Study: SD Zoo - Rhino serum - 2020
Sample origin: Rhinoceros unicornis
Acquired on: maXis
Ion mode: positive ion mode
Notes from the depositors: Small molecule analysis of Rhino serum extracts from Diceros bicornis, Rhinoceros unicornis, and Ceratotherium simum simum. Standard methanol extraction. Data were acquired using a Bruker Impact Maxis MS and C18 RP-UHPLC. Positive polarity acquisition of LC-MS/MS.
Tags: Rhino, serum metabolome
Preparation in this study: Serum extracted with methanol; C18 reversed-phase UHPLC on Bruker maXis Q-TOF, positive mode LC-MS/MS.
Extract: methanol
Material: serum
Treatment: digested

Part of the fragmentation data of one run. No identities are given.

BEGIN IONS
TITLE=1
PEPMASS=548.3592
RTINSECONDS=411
89.0620 4
113.0625 2
123.1174 2
133.0864 3
193.0855 2
252.1342 2
305.0757 2
371.1686 4
373.1603 2
491.2724 4
492.2787 2
548.3542 100
END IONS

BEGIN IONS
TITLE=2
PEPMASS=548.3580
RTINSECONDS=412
89.0615 3
101.0964 3
123.0414 2
237.1046 3
251.1240 2
253.1381 2
284.0356 2
371.1613 3
377.2421 2
487.3100 2
491.2760 9
545.2780 3
545.3678 2
548.3549 100
END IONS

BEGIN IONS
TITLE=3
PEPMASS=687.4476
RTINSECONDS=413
103.0769 3
123.0417 2
237.1085 3
267.1210 4
361.2078 3
371.1608 3
385.1861 2
491.2716 3
687.4465 100
END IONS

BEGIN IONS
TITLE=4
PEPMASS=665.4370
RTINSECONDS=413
85.0674 2
89.0608 3
123.0415 3
133.0869 3
159.1370 2
177.1139 3
295.1602 2
369.1948 3
371.1716 4
491.2770 3
662.4232 3
663.4203 5
665.4326 100
END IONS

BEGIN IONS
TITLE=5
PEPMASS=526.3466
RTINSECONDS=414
89.0614 5
133.0876 5
143.0094 3
153.0516 3
165.0502 5
195.1062 3
339.1871 3
469.3011 8
491.2718 3
526.3433 100
END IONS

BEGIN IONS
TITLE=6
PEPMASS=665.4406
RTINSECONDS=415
89.0612 4
123.0456 5
133.0887 3
181.0885 2
211.0984 2
237.1171 2
251.1328 2
277.1437 2
323.1654 3
371.1690 2
645.2053 2
662.4182 2
663.4503 5
665.4369 100
END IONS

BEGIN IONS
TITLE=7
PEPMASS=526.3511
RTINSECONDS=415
89.0607 8
121.0669 7
139.0757 3
193.0878 3
209.0819 3
255.1251 4
267.1275 3
281.1385 3
355.0927 3
467.2076 3
469.2997 4
491.3054 3
523.3419 3
526.3488 100
END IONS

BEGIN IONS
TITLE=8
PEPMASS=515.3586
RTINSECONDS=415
132.0825 17
133.0881 15
159.1391 36
164.0439 39
165.0528 18
179.0709 16
179.1056 14
205.0826 100
207.0794 14
237.1131 15
267.1281 16
477.3018 30
513.2851 16
513.3228 14
END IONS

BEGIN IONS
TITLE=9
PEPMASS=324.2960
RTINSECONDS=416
82.0684 5
95.0893 2
96.0822 2
252.2725 10
253.2719 2
264.2735 100
265.2764 21
266.2774 3
282.2838 4
END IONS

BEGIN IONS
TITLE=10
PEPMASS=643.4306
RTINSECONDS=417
101.0602 2
123.0465 3
133.0874 4
177.1120 3
181.0887 2
307.1532 3
311.1492 2
317.2149 2
351.1858 2
561.4058 5
562.4163 2
640.4224 4
641.4261 2
643.4258 100
END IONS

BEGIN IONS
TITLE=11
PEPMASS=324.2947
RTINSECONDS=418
81.0744 3
82.0687 3
91.0546 2
93.0714 5
95.0183 2
109.1034 3
164.0427 3
207.0745 2
237.1147 2
252.2729 11
264.2743 100
265.1038 2
265.2772 21
282.2874 3
END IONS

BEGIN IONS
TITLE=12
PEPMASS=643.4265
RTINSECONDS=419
89.0630 3
123.0818 2
145.1259 4
177.1146 3
209.0855 2
223.0910 2
295.1567 2
301.1667 3
317.2025 2
481.2484 2
561.4181 4
640.4214 8
641.4472 4
643.4243 100
END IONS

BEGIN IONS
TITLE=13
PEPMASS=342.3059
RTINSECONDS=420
82.0678 4
252.2726 12
264.2726 100
265.2758 20
266.2780 2
282.2830 2
END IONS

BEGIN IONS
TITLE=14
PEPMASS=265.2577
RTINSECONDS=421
80.0571 13
81.0705 12
82.0670 100
93.0724 11
95.0758 56
96.0819 40
107.0875 16
110.0930 12
149.0285 15
END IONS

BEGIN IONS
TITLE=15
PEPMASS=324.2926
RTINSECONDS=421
82.0671 6
96.0826 2
252.2706 11
253.2754 2
264.2708 100
265.2741 20
282.2812 4
END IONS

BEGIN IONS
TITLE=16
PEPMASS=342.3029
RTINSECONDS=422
82.0662 3
252.2701 12
264.2709 100
265.2742 20
282.2812 3
END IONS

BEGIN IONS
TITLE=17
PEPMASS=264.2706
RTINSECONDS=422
82.0681 12
96.0810 8
97.1034 3
264.2710 100
END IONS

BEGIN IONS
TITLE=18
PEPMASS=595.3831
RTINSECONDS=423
237.1063 1
251.1241 3
253.1355 1
255.1130 1
334.1391 1
337.2037 1
347.1666 1
364.2821 2
509.2781 1
592.7020 3
593.0398 3
593.3805 2
593.6806 1
595.3816 100
END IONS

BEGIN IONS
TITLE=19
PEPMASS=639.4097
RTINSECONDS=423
179.0322 1
180.0301 1
237.1104 1
295.1145 2
295.1493 1
303.1406 1
357.2365 1
364.2826 1
375.2365 1
581.3151 1
582.3276 1
636.4217 2
637.3907 2
639.4077 100
END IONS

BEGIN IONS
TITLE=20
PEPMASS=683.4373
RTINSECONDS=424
116.0350 2
123.0414 2
145.1205 3
179.1066 2
191.1270 2
237.1118 2
255.1199 2
264.2651 3
324.2867 3
345.2334 2
346.2342 2
353.1609 2
364.2884 5
683.4359 100
END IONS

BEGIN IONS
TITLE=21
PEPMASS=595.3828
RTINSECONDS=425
133.0860 2
171.0612 1
177.1089 1
181.0853 2
235.1541 1
275.1671 1
364.2791 2
592.3800 1
592.7016 2
593.0369 3
593.3358 2
595.3828 100
END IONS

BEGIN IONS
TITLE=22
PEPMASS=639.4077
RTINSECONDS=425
89.0584 4
197.0423 4
237.1036 4
321.1662 3
321.1972 3
339.2174 2
349.1615 2
636.4953 3
637.3499 3
639.4084 100
END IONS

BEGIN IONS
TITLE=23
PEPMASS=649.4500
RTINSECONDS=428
89.0620 3
123.0425 2
133.0883 2
197.0764 3
237.1077 2
311.1499 2
323.1453 2
646.4050 3
647.3936 2
647.4438 3
649.4500 100
END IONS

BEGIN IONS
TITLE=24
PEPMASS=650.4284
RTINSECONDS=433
133.0865 3
181.0802 4
195.0960 3
271.1150 3
283.1152 3
311.1536 3
385.1810 6
648.4777 3
650.4243 100
END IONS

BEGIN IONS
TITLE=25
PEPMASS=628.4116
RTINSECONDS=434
89.0604 8
103.0748 3
133.0816 4
164.0770 4
195.1040 3
209.0763 5
528.3010 3
625.0450 7
625.4086 6
626.7250 7
628.4114 100
END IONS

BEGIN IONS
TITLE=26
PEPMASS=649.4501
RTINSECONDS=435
89.0593 6
123.0421 5
181.0833 4
195.1014 4
223.0934 4
237.1104 4
381.1774 4
647.4180 4
647.4725 5
649.4505 100
END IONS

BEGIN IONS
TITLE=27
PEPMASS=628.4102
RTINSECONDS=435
123.0414 4
133.0890 6
137.0565 5
197.0746 4
211.0955 4
235.0956 4
237.0889 4
237.1096 4
279.1228 6
329.1552 4
378.2999 4
625.4126 4
626.7312 7
628.4083 100
END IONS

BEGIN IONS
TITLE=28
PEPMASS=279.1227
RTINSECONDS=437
81.0711 6
106.0654 4
163.0339 15
164.0404 100
165.0473 35
166.0473 4
187.1140 5
215.1464 15
277.1458 5
END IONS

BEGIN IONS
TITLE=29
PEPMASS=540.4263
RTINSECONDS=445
102.0942 8
123.0408 5
123.1161 22
133.0891 6
237.1074 4
283.2622 42
284.2646 9
295.1519 5
340.2684 4
340.3211 100
341.3234 33
366.3387 8
367.3469 4
540.4254 21
END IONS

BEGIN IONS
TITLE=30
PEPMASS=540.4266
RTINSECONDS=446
102.0907 12
123.1187 14
181.0862 2
283.2639 38
284.2695 5
293.1298 3
340.3210 100
341.3235 25
342.3275 3
366.3353 4
422.4032 2
513.2646 2
537.2595 3
540.4232 17
END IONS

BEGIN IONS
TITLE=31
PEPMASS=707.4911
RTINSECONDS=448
89.0604 2
139.0722 2
705.1080 2
707.4923 100
END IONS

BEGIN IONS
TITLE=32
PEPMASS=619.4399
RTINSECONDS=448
329.9601 5
331.9554 7
393.9706 12
413.9790 12
415.9744 9
455.9867 14
457.9817 4
475.9935 15
477.9886 25
540.0067 70
541.0107 6
558.0161 18
581.2552 17
619.4396 100
END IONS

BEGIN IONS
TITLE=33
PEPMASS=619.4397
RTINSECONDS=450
331.9546 7
351.9619 4
393.9713 12
413.9763 8
415.9710 8
455.9867 11
475.9931 10
477.9894 28
540.0059 58
541.0123 6
558.0172 15
581.2503 16
582.2556 3
619.4388 100
END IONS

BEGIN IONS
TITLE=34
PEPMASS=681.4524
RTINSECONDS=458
123.0404 4
181.0852 7
253.1040 6
294.1160 4
372.1431 5
373.2472 4
678.4741 6
679.7865 5
681.4582 100
END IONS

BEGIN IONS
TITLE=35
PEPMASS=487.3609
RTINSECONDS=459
123.0438 3
180.1076 3
181.0906 3
223.0954 3
485.1104 13
487.3595 100
END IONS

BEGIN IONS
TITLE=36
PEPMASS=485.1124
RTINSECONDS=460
80.9491 15
123.0450 14
123.0806 19
137.0578 24
164.0415 28
209.0793 14
223.0932 15
235.0941 13
237.1100 35
253.1089 13
295.1529 18
482.3118 13
483.2649 15
485.1109 100
END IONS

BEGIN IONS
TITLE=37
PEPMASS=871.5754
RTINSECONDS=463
123.0405 6
235.1235 5
311.1427 4
381.1606 5
871.5773 100
END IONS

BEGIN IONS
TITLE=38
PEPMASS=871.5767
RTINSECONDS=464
237.1091 5
351.1734 5
439.2233 5
871.5760 100
END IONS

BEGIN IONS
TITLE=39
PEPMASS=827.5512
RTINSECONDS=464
123.0428 4
181.0811 5
825.4520 4
827.5477 100
END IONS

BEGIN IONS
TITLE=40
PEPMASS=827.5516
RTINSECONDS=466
209.0773 3
237.1093 3
824.5747 3
825.4518 5
825.5368 3
827.5503 100
END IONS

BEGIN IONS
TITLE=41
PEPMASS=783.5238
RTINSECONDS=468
207.1010 4
255.1197 4
780.5398 5
781.5044 6
781.9433 4
783.5211 100
END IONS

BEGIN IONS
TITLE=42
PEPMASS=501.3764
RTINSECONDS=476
123.0422 5
137.0592 3
163.0765 3
165.0465 2
177.0911 3
179.0670 3
181.0861 6
195.0985 4
205.0903 3
279.1193 2
295.1526 4
498.3107 3
498.8209 4
501.3759 100
END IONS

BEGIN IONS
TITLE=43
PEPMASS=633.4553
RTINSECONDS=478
123.0798 6
137.0562 4
181.0822 5
191.1292 7
197.0796 7
237.1131 8
249.1062 5
255.1207 6
353.2300 6
359.2385 5
613.4543 13
614.4410 7
631.4556 29
633.4548 100
END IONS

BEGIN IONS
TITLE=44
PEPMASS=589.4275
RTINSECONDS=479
123.0500 5
123.0820 6
133.0840 4
137.0594 11
181.0797 5
197.0778 4
209.0773 6
233.1148 4
251.1246 7
277.1359 5
587.3021 5
589.4276 100
END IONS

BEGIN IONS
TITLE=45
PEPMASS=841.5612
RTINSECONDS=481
179.0638 5
499.2510 7
553.2561 8
841.5662 100
END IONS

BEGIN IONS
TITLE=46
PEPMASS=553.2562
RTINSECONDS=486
97.0657 5
123.0426 11
161.0971 5
179.0718 5
195.1049 9
237.1123 11
419.1759 10
550.6305 6
551.3486 6
551.6370 8
553.2597 100
END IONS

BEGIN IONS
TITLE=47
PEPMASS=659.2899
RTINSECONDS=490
89.0592 4
123.0426 4
137.0582 6
147.1028 5
173.1520 4
191.1292 8
311.1502 3
657.4015 4
659.2858 100
END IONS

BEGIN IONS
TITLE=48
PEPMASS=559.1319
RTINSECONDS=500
123.0431 9
123.0834 3
133.0866 3
163.1093 6
181.0823 7
193.0846 4
195.1031 4
197.0777 5
209.0787 6
223.0956 4
251.1200 3
297.1314 4
357.0645 3
559.1304 100
END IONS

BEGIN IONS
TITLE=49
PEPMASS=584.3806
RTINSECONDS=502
123.0423 7
133.0883 9
181.0814 12
191.1276 6
193.0829 6
195.0964 8
207.1013 6
209.0777 11
237.1068 8
251.0951 7
265.1063 7
295.1574 9
311.1436 7
584.3823 100
END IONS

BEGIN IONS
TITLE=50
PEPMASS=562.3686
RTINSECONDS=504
123.0408 9
251.1273 7
255.1209 9
282.2813 8
559.1307 35
559.3339 7
559.4284 18
560.1271 14
560.4323 7
562.3713 100
END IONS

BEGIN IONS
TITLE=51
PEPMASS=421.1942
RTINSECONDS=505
149.1342 3
165.0459 3
177.0870 3
184.8892 4
193.0814 3
235.1254 3
237.1106 5
296.1496 3
363.1875 3
373.2642 3
393.2010 10
419.2675 3
419.3153 3
421.1933 100
END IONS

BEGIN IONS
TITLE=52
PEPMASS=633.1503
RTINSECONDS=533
123.0434 5
133.0866 4
137.0563 6
211.0945 4
223.0906 6
225.0620 4
237.1063 6
255.1243 4
295.1503 7
327.1462 5
355.0667 6
357.0739 7
381.1890 4
633.1479 100
END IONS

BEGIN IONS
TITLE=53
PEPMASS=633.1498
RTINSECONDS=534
123.0430 3
223.0652 2
237.1132 3
286.0103 2
295.1553 3
325.1573 4
329.1559 2
355.0713 2
357.0664 5
369.1867 3
631.3253 3
631.4481 2
631.4849 3
633.1494 100
END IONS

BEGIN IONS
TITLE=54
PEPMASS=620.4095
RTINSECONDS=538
331.9520 13
351.9590 7
353.9555 6
393.9711 17
413.9761 13
415.9751 15
455.9893 19
457.9832 9
475.9927 22
477.9890 38
540.0055 100
541.0056 14
558.0145 32
620.4144 11
END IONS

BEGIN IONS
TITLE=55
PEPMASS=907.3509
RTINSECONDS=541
195.0972 1
271.1165 1
311.1503 1
411.1910 1
907.3488 100
END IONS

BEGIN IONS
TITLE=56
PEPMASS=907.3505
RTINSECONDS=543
197.0791 1
209.0814 1
242.8529 2
271.1179 2
296.1590 1
325.1599 1
371.1689 1
443.2278 2
907.3480 100
END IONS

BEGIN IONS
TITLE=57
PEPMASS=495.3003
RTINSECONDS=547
123.0424 14
123.0813 4
177.0888 5
193.0866 5
195.0999 4
209.0797 6
237.1091 9
251.1265 5
265.1072 8
293.1316 5
307.1527 5
351.1746 4
437.2129 4
495.3015 100
END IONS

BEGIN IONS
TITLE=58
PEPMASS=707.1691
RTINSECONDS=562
181.0782 2
195.0983 3
223.0623 3
237.1061 4
255.1169 2
267.1183 3
301.0612 2
323.1502 3
357.0728 3
369.1921 3
399.2033 2
705.3994 3
705.5401 3
707.1690 100
END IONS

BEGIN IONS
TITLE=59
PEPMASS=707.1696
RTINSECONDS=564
123.0412 2
137.0567 2
139.0764 2
151.0390 1
193.0825 1
237.1093 2
251.1313 2
277.1394 1
299.0621 2
355.0704 3
356.0688 2
357.0724 2
705.4083 2
707.1694 100
END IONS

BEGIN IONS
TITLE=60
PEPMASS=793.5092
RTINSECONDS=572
123.0405 4
137.0557 2
193.0822 3
195.0983 3
209.0831 2
242.8459 2
251.1253 3
339.1760 2
369.1921 3
447.2680 2
481.2811 3
535.3224 3
791.3873 2
793.5082 100
END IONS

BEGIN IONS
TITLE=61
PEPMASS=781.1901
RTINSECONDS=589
123.0418 4
153.0511 2
181.0821 8
197.0782 4
237.1085 5
251.1236 2
299.0609 4
327.1334 2
355.0700 3
356.0720 2
369.1953 3
373.1094 2
429.0887 3
781.1867 100
END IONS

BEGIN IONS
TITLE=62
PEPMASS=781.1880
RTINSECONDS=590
123.0404 2
197.0783 3
209.0796 2
223.0661 4
237.1135 2
295.1517 3
299.0609 3
329.1553 2
355.0683 3
356.0717 4
357.0703 4
367.1746 2
429.0907 2
781.1883 100
END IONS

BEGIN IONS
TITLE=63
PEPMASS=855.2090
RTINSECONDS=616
137.0562 4
179.0680 5
197.0775 5
271.1154 7
299.0663 5
311.1466 4
341.0145 4
355.0675 12
356.0710 6
357.0679 12
359.0304 4
372.1003 5
853.4738 4
855.2073 100
END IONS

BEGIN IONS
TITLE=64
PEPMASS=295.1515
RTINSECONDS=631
90.9791 5
123.0413 17
137.0564 6
179.0673 89
180.0723 7
195.0991 19
223.0956 3
235.0957 18
235.1283 10
236.0978 4
237.1079 100
238.1127 11
293.1382 11
295.1523 15
END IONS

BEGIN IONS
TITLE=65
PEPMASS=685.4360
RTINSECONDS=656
123.0424 5
181.0833 2
193.0828 2
195.0995 2
197.0795 4
209.0779 2
237.1093 3
253.1031 2
255.1215 2
267.1183 2
295.1495 3
311.1469 2
353.1589 2
685.4357 100
END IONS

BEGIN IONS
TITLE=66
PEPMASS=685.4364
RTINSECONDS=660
123.0427 1
137.0574 1
195.0997 1
209.0800 1
216.9239 1
226.9526 1
237.1085 1
255.1204 1
267.1229 1
295.1530 1
325.1639 1
367.1721 1
369.1898 1
685.4373 100
END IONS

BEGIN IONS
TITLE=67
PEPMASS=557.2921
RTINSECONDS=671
123.0416 69
137.0569 38
158.9652 38
181.0830 80
195.1002 64
197.0781 67
223.0934 41
237.1085 100
251.1245 48
255.1199 48
269.1364 45
295.1524 65
555.2778 47
555.3156 42
END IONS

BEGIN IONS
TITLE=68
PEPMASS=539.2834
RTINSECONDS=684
123.0402 11
179.0668 8
181.0832 12
193.0817 11
195.0988 8
223.0943 11
237.1103 24
281.2960 16
282.2799 100
283.2832 17
295.1515 15
299.3037 18
351.1743 9
537.2614 11
END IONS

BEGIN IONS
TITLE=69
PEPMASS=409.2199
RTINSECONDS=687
123.0423 51
177.0885 27
179.0674 64
179.1056 27
181.0836 23
195.0992 44
209.0786 21
223.0959 36
237.1098 100
349.1632 23
351.1768 25
407.2018 22
407.2427 24
409.2178 54
END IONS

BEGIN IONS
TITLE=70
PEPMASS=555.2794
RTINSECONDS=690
123.0414 100
137.0591 32
181.0835 48
195.0989 44
197.0797 23
223.0969 28
226.9506 21
237.1102 56
251.1279 29
293.1336 21
295.1517 55
311.1451 22
552.6373 22
553.2907 24
END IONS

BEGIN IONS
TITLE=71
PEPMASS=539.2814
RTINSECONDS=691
123.0414 41
181.0836 41
193.0834 28
195.0998 25
209.0783 35
223.0952 25
235.1317 21
237.1111 59
251.1268 23
282.2797 100
283.2841 25
295.1497 29
537.2642 24
539.2763 29
END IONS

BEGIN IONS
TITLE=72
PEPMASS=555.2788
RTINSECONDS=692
123.0418 92
137.0569 47
179.0679 45
181.0834 100
195.0979 74
197.0785 51
209.0801 59
226.9507 48
237.1096 90
251.1252 66
295.1518 91
311.1493 49
552.6384 40
553.2903 52
END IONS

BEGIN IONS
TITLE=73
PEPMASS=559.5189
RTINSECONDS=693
90.9782 4
123.0422 9
137.0574 6
158.9648 6
181.0850 8
195.0996 11
197.0765 5
209.0763 5
223.0922 5
237.1103 9
239.0910 4
311.1481 5
557.2932 4
559.5185 100
END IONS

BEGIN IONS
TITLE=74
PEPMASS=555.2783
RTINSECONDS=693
123.0415 79
137.0582 40
179.0674 36
181.0849 66
195.1003 55
197.0786 43
209.0784 44
223.0923 39
235.1318 43
237.1086 100
251.1261 58
253.1044 38
295.1524 61
309.1677 34
END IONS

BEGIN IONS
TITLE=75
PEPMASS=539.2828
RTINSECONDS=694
123.0414 59
137.0575 32
181.0837 31
193.0848 40
195.0995 33
237.1108 63
251.1254 26
282.2795 100
295.1514 42
299.3076 24
353.1963 26
537.2668 31
537.2935 27
537.3391 25
END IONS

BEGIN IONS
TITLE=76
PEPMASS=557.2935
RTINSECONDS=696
123.0409 80
137.0582 40
179.0666 47
181.0846 61
195.0991 52
197.0794 62
209.0803 41
211.0941 36
226.9521 35
237.1096 100
251.1264 59
267.1189 35
293.1324 36
295.1557 74
END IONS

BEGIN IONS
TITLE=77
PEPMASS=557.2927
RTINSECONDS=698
123.0417 92
137.0565 43
158.9660 36
179.0668 48
181.0842 69
195.0978 77
197.0800 42
223.0940 48
226.9509 42
235.1294 36
237.1110 100
251.1243 42
295.1487 64
555.3159 48
END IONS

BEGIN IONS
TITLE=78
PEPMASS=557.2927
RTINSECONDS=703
90.9766 37
123.0419 100
137.0578 40
158.9646 45
179.0692 40
181.0821 91
193.0848 39
195.0997 47
197.0764 62
223.0936 41
237.1096 94
267.1185 38
295.1531 44
557.2932 41
END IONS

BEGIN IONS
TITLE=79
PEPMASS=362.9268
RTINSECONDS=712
90.9783 100
123.0436 18
158.9646 31
179.0668 15
191.0697 12
193.0843 38
226.9513 22
237.1096 22
295.1128 15
305.1362 18
305.2112 17
307.1515 14
361.1537 14
361.2321 24
END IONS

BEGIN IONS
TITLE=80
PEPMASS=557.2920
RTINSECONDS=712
123.0422 93
137.0592 44
181.0832 64
195.0972 68
197.0770 57
209.0795 65
226.9501 70
235.1296 69
237.1092 100
295.1507 52
311.1464 50
353.1944 45
555.2780 57
557.2958 44
END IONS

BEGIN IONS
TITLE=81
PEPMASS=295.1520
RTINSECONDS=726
90.9757 20
123.0401 18
158.9686 8
179.0681 95
180.0716 9
181.0851 9
195.1000 16
221.1126 7
235.0917 26
237.1096 100
238.1172 10
293.1400 10
293.1759 7
295.1520 19
END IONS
